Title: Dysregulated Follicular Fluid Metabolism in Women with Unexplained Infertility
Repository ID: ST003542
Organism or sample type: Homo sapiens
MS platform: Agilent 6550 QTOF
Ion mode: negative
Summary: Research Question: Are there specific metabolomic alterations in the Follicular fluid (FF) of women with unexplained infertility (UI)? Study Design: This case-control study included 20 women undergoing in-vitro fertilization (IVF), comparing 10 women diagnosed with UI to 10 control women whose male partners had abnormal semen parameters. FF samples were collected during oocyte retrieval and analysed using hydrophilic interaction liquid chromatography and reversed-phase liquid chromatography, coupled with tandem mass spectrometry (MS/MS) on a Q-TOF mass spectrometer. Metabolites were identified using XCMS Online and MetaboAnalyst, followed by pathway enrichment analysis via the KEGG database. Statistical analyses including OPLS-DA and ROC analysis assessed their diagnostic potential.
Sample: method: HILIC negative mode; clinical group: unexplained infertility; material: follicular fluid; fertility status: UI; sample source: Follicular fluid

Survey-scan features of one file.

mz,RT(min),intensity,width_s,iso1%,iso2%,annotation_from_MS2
850.560,2.23,1.3e4,27,-,-,
812.572,2.23,4.5e3,28,44,-,
840.602,2.23,4.1e3,27,39,-,
820.556,2.31,3.4e5,36,43,36,
818.540,2.31,2.4e5,33,43,-,
830.585,2.31,1.1e5,28,43,19,
828.569,2.31,7.6e4,28,42,-,
833.607,2.31,8.2e3,28,-,-,
777.543,2.31,4.4e3,70,-,-,
794.535,2.36,3.3e5,31,37,20,
793.531,2.36,2.6e5,31,-,-,
802.555,2.36,2.2e5,28,44,-,C43H81NO10P-
807.564,2.36,4.5e3,28,-,-,
473.278,2.45,1.2e4,45,34,-,
465.301,2.45,8.4e3,28,30,14,
854.492,2.45,3.9e3,20,-,-,
347.255,2.58,2.6e4,26,23,-,
568.356,2.63,2.9e4,55,31,-,C26H54NO7P [M+HCOO]-
788.936,2.63,1.3e4,20,17,-,
321.237,2.63,1.3e4,27,22,-,
578.296,2.63,8.5e3,64,31,-,
580.307,2.63,7.2e3,64,36,-,
325.270,2.63,4.5e3,23,-,-,
345.240,2.63,3.4e3,28,-,-,
558.327,2.70,1.3e5,64,24,28,
508.336,2.70,6.8e4,64,24,5,
323.255,2.70,1.4e4,24,19,-,
566.340,2.70,1.3e4,64,33,-,
293.208,2.70,8.3e3,24,22,-,
153.017,2.70,7.7e3,33,-,-,
528.300,2.70,5.1e3,28,-,-,
582.316,2.70,3.0e3,71,41,-,
556.308,2.79,5.7e4,73,30,-,
506.320,2.79,2.9e4,68,26,-,
271.224,2.79,1.7e4,38,18,-,
395.186,2.79,1.2e4,33,27,-,
299.255,2.79,1.1e4,33,19,-,
297.240,2.79,9.1e3,33,21,-,
112.049,2.79,6.1e3,25,-,-,
251.052,2.79,3.1e3,36,-,-,
564.325,2.84,1.6e4,65,35,-,
517.384,2.84,8.4e3,109,-,-,
443.276,2.84,4.1e3,49,38,-,
567.457,2.84,4.1e3,110,36,-,
367.155,2.90,4.1e5,30,18,-,
554.297,2.90,6.8e4,69,26,-,
504.304,2.90,4.2e4,69,27,-,
339.196,2.90,1.4e4,46,21,-,
862.483,2.90,1.2e4,26,49,-,
425.112,2.90,7.9e3,33,22,-,
890.514,2.90,5.3e3,33,39,49,
530.298,3.00,4.1e5,70,24,31,
480.306,3.00,3.0e5,67,22,3,C23H47NO7P-
540.326,3.00,1.0e5,60,23,6,
325.180,3.00,3.4e4,38,21,6,
112.983,3.00,1.3e4,35,-,-,
255.229,3.00,1.1e4,80,17,-,
544.313,3.00,5.2e3,78,36,-,
478.289,3.00,3.7e3,72,40,-,
494.320,3.00,3.6e3,73,36,-,
351.122,3.00,3.4e3,29,-,-,
888.499,3.00,3.2e3,35,52,-,
864.497,3.05,9.4e3,33,45,17,
528.288,3.05,4.9e3,62,-,-,
369.170,3.13,3.0e5,36,18,5,
311.165,3.13,2.2e4,38,19,6,
431.312,3.13,1.4e4,36,30,11,
588.254,3.13,1.3e4,78,28,71,
195.808,3.13,6.2e3,150,-,-,
616.281,3.13,4.0e3,83,36,-,
738.939,3.18,1.0e4,26,19,-,
297.149,3.18,8.4e3,39,22,-,
427.126,3.18,7.6e3,26,20,39,
613.239,3.18,6.5e3,26,-,-,
126.902,3.18,4.1e3,32,-,-,
614.257,3.18,3.5e3,75,43,-,
516.314,3.18,3.4e3,63,-,-,
516.283,3.18,3.4e3,63,-,-,
279.035,3.29,5.2e4,26,10,30,
165.016,3.29,3.3e4,46,9,-,
121.027,3.29,2.9e4,46,10,-,
243.059,3.29,2.5e4,26,9,-,
467.368,3.29,8.0e3,145,30,-,
445.327,3.34,2.2e4,72,31,-,
452.273,3.34,4.2e3,62,-,-,
111.017,3.34,4.1e3,32,-,-,
612.253,3.34,3.2e3,72,-,-,
365.261,3.34,3.2e3,50,-,-,
502.266,3.43,4.6e3,66,26,-,
539.426,3.49,1.3e4,85,40,10,
135.029,3.49,7.2e3,33,-,-,
245.046,3.49,7.1e3,34,-,-,
463.337,3.49,5.9e3,101,31,-,
397.201,3.59,1.3e4,29,27,-,
197.805,3.59,7.4e3,150,-,-,
391.280,3.59,6.5e3,39,25,-,
489.353,3.59,4.2e3,99,-,-,
247.038,3.66,1.8e4,175,-,-,
173.042,3.66,5.7e3,107,-,-,
571.491,3.66,5.1e3,101,-,-,
599.522,3.66,4.6e3,104,41,37,
199.801,3.66,3.9e3,150,-,-,
535.394,3.66,3.3e3,107,-,-,
399.216,3.75,8.2e3,40,26,-,
345.084,3.75,5.1e3,83,-,-,
213.013,3.93,1.6e4,27,-,-,
688.942,3.93,9.1e3,26,-,-,
215.011,3.93,5.5e3,27,-,-,
248.969,4.01,3.1e5,110,2,-,
197.064,4.01,5.4e3,26,-,-,
537.410,4.10,1.5e4,60,32,-,
491.368,4.10,6.1e3,107,-,-,
311.218,4.10,6.1e3,21,-,-,
905.589,4.10,4.5e3,51,56,-,
847.638,4.19,1.3e5,36,47,45,
845.624,4.19,6.3e4,30,48,-,
299.255,4.19,5.2e3,26,-,-,
383.148,4.19,4.1e3,52,-,-,
474.280,4.19,3.5e3,26,-,-,
857.667,4.28,6.7e4,24,47,-,
819.607,4.28,3.6e4,36,45,-,
271.224,4.28,3.5e4,24,18,-,
821.618,4.28,3.5e4,46,47,32,
855.652,4.28,3.2e4,24,47,-,
829.636,4.28,2.2e4,24,49,-,
797.645,4.28,1.3e4,30,46,-,
793.586,4.28,1.3e4,41,-,-,
921.566,4.28,1.1e4,20,51,79,
835.633,4.28,1.1e4,47,48,31,
833.624,4.28,1.0e4,41,54,-,
843.645,4.28,6.7e3,24,-,-,
791.574,4.28,6.4e3,36,-,-,
919.554,4.28,5.5e3,20,-,-,
769.612,4.28,5.4e3,35,52,-,
874.655,4.28,4.9e3,21,63,-,
895.545,4.28,4.9e3,20,-,-,
893.538,4.28,4.4e3,20,-,-,
807.602,4.28,3.6e3,41,49,-,
831.649,4.36,2.3e4,25,45,-,
735.514,4.36,1.6e4,35,42,-,
765.555,4.36,1.6e4,35,-,-,
775.587,4.36,1.3e4,25,-,-,
803.618,4.36,9.9e3,25,52,-,
811.460,4.36,9.9e3,19,44,71,
773.572,4.36,7.9e3,25,-,-,
638.946,4.36,7.2e3,24,-,-,
774.538,4.36,5.3e3,30,-,-,
801.604,4.36,5.1e3,19,-,-,
771.628,4.36,4.8e3,41,35,-,
715.566,4.36,4.3e3,19,-,-,
931.595,4.36,3.7e3,25,-,-,
941.626,4.36,3.6e3,23,-,-,
747.559,4.44,1.6e5,19,40,9,
737.530,4.44,1.1e5,30,40,33,
687.538,4.44,3.8e4,25,37,10,
745.543,4.44,2.2e4,19,27,-,
766.536,4.44,2.1e4,19,-,-,
750.538,4.44,1.7e4,25,51,-,
722.505,4.44,1.2e4,19,-,-,
719.527,4.44,1.1e4,23,43,-,
831.520,4.44,1.1e4,14,46,-,
724.520,4.44,9.8e3,19,50,-,
723.511,4.44,9.2e3,19,-,-,
821.491,4.44,8.4e3,14,-,-,
709.498,4.44,8.0e3,25,42,42,
685.521,4.44,6.2e3,25,42,-,
108.899,4.44,5.9e3,33,-,-,
768.546,4.44,5.6e3,28,-,-,
776.580,4.44,5.5e3,19,-,-,
733.542,4.44,5.5e3,19,-,-,
151.023,4.44,4.2e3,19,-,-,
179.068,4.44,4.2e3,19,-,-,
110.896,4.44,4.0e3,33,-,-,
659.506,4.44,3.9e3,25,-,-,
790.531,4.44,3.8e3,30,-,-,
742.531,4.51,2.7e4,18,43,23,
321.216,4.51,1.8e4,14,-,-,
714.501,4.51,9.4e3,18,47,-,
726.535,4.51,9.0e3,23,48,-,
698.506,4.51,7.2e3,18,46,-,
524.330,4.51,4.3e3,23,-,-,
700.519,4.51,4.0e3,18,-,-,
716.515,4.51,4.0e3,23,73,-,
464.309,4.51,3.5e3,23,-,-,
508.336,4.60,1.3e5,21,23,5,
558.327,4.60,1.1e5,21,25,28,
588.324,4.60,2.1e4,18,31,-,
652.316,4.60,1.5e4,18,30,-,
590.339,4.60,1.4e4,18,-,-,
142.063,4.60,1.4e4,23,-,-,
128.957,4.60,1.2e4,21,-,-,
528.302,4.60,1.1e4,13,-,-,
578.295,4.60,9.3e3,18,-,-,
580.307,4.60,8.0e3,18,-,-,
642.285,4.60,8.0e3,18,-,-,
650.298,4.60,6.3e3,18,-,-,
283.260,4.60,6.0e3,21,-,-,
708.245,4.60,5.9e3,21,-,-,
632.254,4.60,4.1e3,33,-,-,
698.217,4.60,4.0e3,21,-,-,
